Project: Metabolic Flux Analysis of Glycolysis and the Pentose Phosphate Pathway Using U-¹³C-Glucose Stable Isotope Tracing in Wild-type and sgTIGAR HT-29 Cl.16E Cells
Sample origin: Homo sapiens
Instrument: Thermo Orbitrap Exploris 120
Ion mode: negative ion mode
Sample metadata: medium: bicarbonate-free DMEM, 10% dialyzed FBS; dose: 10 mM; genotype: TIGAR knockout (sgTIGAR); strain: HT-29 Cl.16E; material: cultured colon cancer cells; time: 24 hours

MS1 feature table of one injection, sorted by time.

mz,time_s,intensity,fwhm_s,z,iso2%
212.0653,250,7.2e5,1,-,-
119.0480,250,4.2e5,2,-,-
747.0751,251,1.8e6,1,-,-
337.0598,251,1.7e6,2,-,-
626.0434,251,1.4e6,1,-,-
206.0104,251,9.3e5,2,-,-
178.0066,251,7.0e5,2,-,-
915.1157,251,1.9e6,1,-,-
120.0552,251,8.6e5,2,-,-
76.8974,251,1.2e6,2,-,-
468.0450,251,9.7e5,1,-,-
86.0089,251,7.6e5,2,-,-
586.0248,251,6.6e5,1,-,-
156.0278,251,6.2e5,1,-,-
373.0105,251,1.3e6,8,-,-
1031.5675,251,1.2e6,1,2,-
990.5663,251,1.1e6,2,-,-
610.9884,251,7.1e5,1,-,-
291.0074,252,1.5e6,5,-,-
772.9970,252,1.5e6,3,-,-
854.9995,252,1.1e6,6,-,-
143.9914,252,6.7e5,2,-,-
920.5473,252,1.8e6,8,-,-
127.0013,252,1.7e6,2,-,-
79.5606,252,1.7e6,2,-,-
455.0135,252,1.2e6,6,-,-
446.9818,252,8.6e5,7,-,-
209.0043,252,7.4e5,2,-,-
568.0093,252,5.6e5,3,-,-
118.9695,252,1.4e6,6,-,-
364.9787,252,1.1e6,6,-,-
692.9911,252,8.3e5,6,-,-
607.3940,252,7.4e5,2,-,-
137.7590,252,6.9e5,4,-,-
117.2580,252,6.2e5,9,-,-
76.2560,252,6.1e5,3,-,-
537.0168,253,1.8e6,5,-,-
619.0195,253,1.4e6,5,-,-
97.7837,253,5.6e5,2,-,-
633.0008,253,1.5e6,3,-,-
106.7838,253,1.4e6,4,-,-
609.9943,253,9.5e5,2,-,-
387.0425,253,1.9e6,3,-,-
633.0670,253,1.5e6,4,-,-
198.9755,253,1.2e6,6,-,-
216.0181,253,1.1e6,2,-,-
88.6722,253,7.9e5,8,-,-
1045.0546,253,7.5e5,2,-,-
607.3840,253,9.6e5,6,-,-
610.9878,253,7.4e5,2,-,-
469.0072,254,1.7e6,3,-,-
551.0541,254,1.5e6,5,-,-
701.0225,254,1.4e6,5,-,-
850.0230,254,1.1e6,8,-,-
783.0258,254,8.7e5,2,-,-
636.0430,254,1.8e6,8,-,-
124.0016,254,1.0e6,5,-,-
879.5453,254,1.0e6,3,-,-
79.5607,255,1.9e6,5,-,-
714.9971,255,1.1e6,2,-,-
282.9757,255,1.4e6,7,-,-
932.5277,255,1.2e6,5,-,-
202.0743,255,8.3e5,6,-,-
96.7570,255,8.1e5,6,-,-
76.2561,255,7.9e5,3,-,-
813.0153,255,1.4e6,17,-,-
1014.5306,255,1.3e6,8,-,-
800.0493,255,1.0e6,9,-,-
619.0700,255,1.0e6,2,-,-
937.0034,255,8.8e5,4,-,-
882.0525,255,8.7e5,7,-,-
537.0667,255,8.6e5,3,-,-
977.0207,255,7.0e5,8,-,-
137.7589,255,6.7e5,2,-,-
891.0249,256,1.7e6,5,-,-
209.0544,256,6.1e5,2,-,-
203.0740,256,1.1e6,7,-,-
701.0726,256,9.5e5,2,-,-
783.0754,256,9.6e5,2,-,-
633.0697,257,1.6e6,4,-,-
610.9879,257,6.6e5,2,-,-
879.5466,257,6.6e5,3,-,-
99.0063,257,6.9e5,4,-,-
904.0088,257,1.5e6,9,-,-
97.6722,257,1.5e6,1,-,-
469.0119,257,1.0e6,2,-,-
308.0307,257,7.5e5,6,-,-
137.7588,257,5.4e5,1,-,-
822.0059,258,1.2e6,11,-,-
272.0186,258,8.2e5,2,-,-
657.9998,258,7.9e5,10,-,-
370.0107,258,4.2e5,4,-,-
492.9902,258,1.9e6,8,-,-
390.0336,258,1.1e6,10,-,-
732.0156,258,4.4e5,3,-,-
850.5252,258,4.3e5,2,-,-
944.0068,258,1.1e6,7,-,-
223.0128,258,8.2e5,7,-,-
891.5265,258,7.4e5,3,-,-
607.3901,258,6.6e5,3,-,-
